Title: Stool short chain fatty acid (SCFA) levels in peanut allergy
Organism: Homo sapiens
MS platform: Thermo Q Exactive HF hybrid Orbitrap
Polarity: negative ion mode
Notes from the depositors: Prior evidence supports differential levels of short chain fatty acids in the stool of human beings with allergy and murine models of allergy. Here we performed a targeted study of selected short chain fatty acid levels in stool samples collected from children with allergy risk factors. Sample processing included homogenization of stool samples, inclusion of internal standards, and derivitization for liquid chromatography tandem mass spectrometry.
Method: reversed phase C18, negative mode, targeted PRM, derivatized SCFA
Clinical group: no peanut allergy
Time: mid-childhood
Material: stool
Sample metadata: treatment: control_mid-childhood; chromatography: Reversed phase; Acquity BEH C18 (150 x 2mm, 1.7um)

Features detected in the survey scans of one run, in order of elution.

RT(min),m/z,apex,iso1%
6.01,198.8845,6.2e3,-
6.01,385.9386,6.4e3,-
6.02,366.8745,8.8e3,-
6.02,279.9543,7.3e3,-
6.02,424.9112,7.2e3,-
6.02,267.8476,1.7e4,-
6.02,312.9350,9.1e3,-
6.02,336.1675,9.0e3,-
6.02,208.9162,6.5e3,-
6.02,320.0651,6.1e3,-
6.03,187.8726,1.6e4,-
6.03,469.9125,7.8e3,-
6.03,216.8885,7.3e3,-
6.03,244.9391,6.4e3,-
6.03,154.9893,1.1e4,-
6.03,259.0133,7.8e3,-
6.03,197.9222,7.7e3,-
6.03,308.9116,6.4e3,-
6.03,188.8867,6.3e3,-
6.03,197.0808,6.2e3,-
6.03,358.8606,1.4e4,-
6.03,237.9555,1.0e4,-
6.03,420.1918,7.6e3,-
6.04,247.0818,8.4e3,-
6.04,242.8740,7.5e3,-
6.04,251.9015,7.1e3,-
6.04,447.2107,1.5e4,-
6.04,384.2151,1.3e4,-
6.04,329.1062,8.9e3,-
6.04,369.8606,6.6e3,-
6.04,259.9090,6.2e3,-
6.04,332.9158,6.1e3,-
6.05,263.8890,8.8e3,-
6.05,159.1015,7.3e3,-
6.06,355.8548,7.1e3,-
6.06,296.9508,6.5e3,-
6.06,289.8899,6.4e3,-
6.06,282.8796,6.4e3,-
6.06,243.0105,6.1e3,-
6.06,204.9659,6.1e3,-
